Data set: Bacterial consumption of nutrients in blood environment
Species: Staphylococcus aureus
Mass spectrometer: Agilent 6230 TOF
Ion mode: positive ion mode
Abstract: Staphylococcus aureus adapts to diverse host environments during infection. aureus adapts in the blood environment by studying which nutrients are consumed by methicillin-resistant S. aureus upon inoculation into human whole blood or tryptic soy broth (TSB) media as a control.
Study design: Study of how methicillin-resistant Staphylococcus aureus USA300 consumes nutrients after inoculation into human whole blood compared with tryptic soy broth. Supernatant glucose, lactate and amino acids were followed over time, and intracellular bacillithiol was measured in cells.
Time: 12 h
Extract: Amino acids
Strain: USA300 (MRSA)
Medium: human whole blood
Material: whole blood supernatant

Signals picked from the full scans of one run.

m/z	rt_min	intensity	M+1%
348.180	5.03	7.2e3	-
230.249	5.03	6.5e3	-
832.582	5.05	3.1e4	52
367.157	5.05	1.4e4	-
344.148	5.05	9.7e3	-
107.049	5.05	8.3e3	-
791.580	5.05	7.0e3	-
588.445	5.05	6.9e3	-
823.551	5.05	6.4e3	-
399.305	5.06	3.1e4	-
768.589	5.06	3.0e4	50
264.150	5.06	2.2e4	-
272.260	5.06	1.4e4	-
719.509	5.06	1.1e4	-
733.554	5.06	8.3e3	-
836.609	5.06	7.9e3	-
226.146	5.08	3.1e4	-
798.540	5.08	2.9e4	44
624.374	5.08	2.6e4	46
212.135	5.08	2.4e4	-
312.119	5.08	2.0e4	-
227.083	5.08	1.7e4	-
744.585	5.08	1.6e4	53
834.599	5.08	1.6e4	54
370.174	5.08	1.6e4	-
527.164	5.08	1.6e4	-
532.237	5.08	1.4e4	-
770.598	5.08	1.3e4	-
772.594	5.08	1.2e4	47
742.573	5.08	1.2e4	-
202.146	5.08	1.1e4	-
193.095	5.08	1.0e4	-
229.092	5.08	9.9e3	-
549.424	5.08	9.9e3	-
314.225	5.08	9.3e3	-
178.011	5.08	8.9e3	-
253.124	5.08	8.6e3	-
632.202	5.08	8.6e3	-
746.569	5.08	8.5e3	-
706.537	5.08	8.0e3	-
74.024	5.08	8.0e3	-
131.050	5.08	7.9e3	-
249.066	5.08	6.7e3	-
328.288	5.10	3.0e4	-
297.065	5.10	2.4e4	-
354.131	5.10	2.3e4	-
828.538	5.10	1.8e4	62
824.556	5.10	1.8e4	54
210.112	5.10	1.7e4	-
386.178	5.10	1.6e4	-
310.205	5.10	1.6e4	-
282.130	5.10	1.2e4	-
663.446	5.10	1.2e4	-
214.255	5.10	1.1e4	-
347.164	5.10	1.1e4	-
578.390	5.10	1.1e4	-
331.171	5.10	1.0e4	-
458.378	5.10	1.0e4	-
244.064	5.10	9.7e3	-
728.567	5.10	9.5e3	-
88.040	5.10	9.2e3	-
339.204	5.10	8.8e3	-
136.129	5.10	8.8e3	-
329.287	5.10	8.0e3	-
508.252	5.10	7.6e3	-
388.255	5.10	7.5e3	-
412.188	5.10	7.1e3	-
393.282	5.10	6.9e3	-
437.274	5.10	6.9e3	-
540.328	5.10	6.6e3	-
316.143	5.11	3.6e4	-
149.062	5.11	3.0e4	-
165.059	5.11	2.3e4	-
355.123	5.11	2.2e4	-
727.574	5.11	1.6e4	-
304.152	5.11	1.1e4	-
526.252	5.11	1.1e4	-
286.276	5.11	1.1e4	-
664.458	5.11	9.9e3	-
397.226	5.11	9.8e3	-
524.380	5.11	9.2e3	-
116.056	5.11	9.1e3	-
479.257	5.11	7.0e3	-
358.223	5.11	6.9e3	-
767.565	5.11	6.9e3	-
133.032	5.13	3.1e4	-
263.091	5.13	2.8e4	-
493.285	5.13	2.5e4	-
729.590	5.13	2.5e4	46
427.260	5.13	2.0e4	-
646.506	5.13	1.5e4	-
246.244	5.13	1.4e4	-
418.374	5.13	1.3e4	-
1118.469	5.13	1.1e4	-
119.016	5.13	1.1e4	-
871.323	5.13	9.6e3	-
498.249	5.13	9.2e3	-
739.517	5.13	8.5e3	-
276.153	5.13	8.3e3	-
572.347	5.13	7.7e3	-
1073.702	5.13	7.5e3	-
608.369	5.13	7.2e3	-
514.290	5.15	2.9e4	-
536.277	5.15	2.3e4	-
192.158	5.15	1.9e4	-
393.229	5.15	1.9e4	-
411.260	5.15	1.8e4	-
549.084	5.15	1.4e4	-
490.238	5.15	1.4e4	-
450.252	5.15	1.3e4	-
56.050	5.15	1.3e4	-
591.316	5.15	1.2e4	-
492.271	5.15	1.1e4	-
365.187	5.15	1.1e4	-
716.397	5.15	1.0e4	-
541.240	5.15	9.1e3	-
444.331	5.15	8.7e3	-
381.204	5.15	8.4e3	-
466.337	5.15	8.3e3	-
457.319	5.15	8.3e3	-
416.052	5.15	7.5e3	-
403.212	5.15	7.5e3	-
430.324	5.15	6.9e3	-
451.252	5.15	6.6e3	-
138.090	5.16	3.2e4	-
55.054	5.16	3.1e4	-
277.111	5.16	3.0e4	-
392.234	5.16	3.0e4	-
302.195	5.16	1.6e4	-
164.126	5.16	1.6e4	-
57.060	5.16	1.5e4	-
286.202	5.16	1.2e4	-
242.133	5.16	1.1e4	-
202.218	5.16	9.9e3	-
129.067	5.16	8.6e3	-
751.565	5.16	8.0e3	-
421.239	5.16	7.5e3	-
358.984	5.16	7.0e3	-
722.502	5.16	6.8e3	-
433.247	5.18	3.3e4	43
271.157	5.18	2.2e4	-
725.554	5.18	2.2e4	35
650.455	5.18	2.0e4	-
172.187	5.18	1.6e4	-
322.195	5.18	8.3e3	-
154.020	5.20	1.1e4	-
471.219	5.20	1.1e4	-
282.280	5.20	6.8e3	-
291.050	5.21	2.5e4	-
250.228	5.21	2.0e4	-
493.022	5.21	1.1e4	-
251.232	5.21	6.5e3	-
185.111	5.23	3.4e4	-
224.177	5.23	3.4e4	-
193.171	5.23	3.4e4	-
203.081	5.23	3.1e4	-
298.029	5.23	2.7e4	-
183.163	5.23	2.5e4	-
213.143	5.23	2.2e4	-
261.136	5.23	1.4e4	-
70.065	5.23	1.2e4	-
112.087	5.23	1.1e4	-
848.543	5.23	8.6e3	-
124.083	5.25	2.0e4	-
137.106	5.25	1.0e4	-
88.082	5.25	9.0e3	-
350.270	5.25	9.0e3	-
501.993	5.25	8.8e3	-
791.532	5.25	8.0e3	-
736.543	5.25	8.0e3	62
55.029	5.26	2.5e4	-
378.198	5.26	1.3e4	-
426.215	5.28	1.6e4	-
80.048	5.28	7.4e3	-
483.278	5.28	6.4e3	-
540.892	5.30	8.9e3	-
179.126	5.31	3.0e4	-
128.108	5.31	1.2e4	-
121.016	5.33	1.5e4	-
138.042	5.35	2.1e4	-
697.525	5.35	7.2e3	-
108.080	5.36	1.7e4	-
87.092	5.38	3.4e4	-
241.021	5.38	2.3e4	-
155.067	5.38	8.4e3	-
703.870	5.40	6.9e3	-
352.984	5.41	1.2e4	-
1144.778	5.41	8.4e3	-
267.981	5.43	2.9e4	-
635.883	5.43	6.8e3	-
1178.771	5.45	2.6e4	23
88.106	5.45	9.3e3	-
1076.792	5.45	8.0e3	-
363.934	5.45	7.4e3	-
804.846	5.45	7.1e3	-
174.035	5.46	1.2e4	-
872.833	5.48	8.9e3	-
1042.798	5.50	3.2e4	-
1008.805	5.50	9.4e3	-
940.819	5.50	8.6e3	-
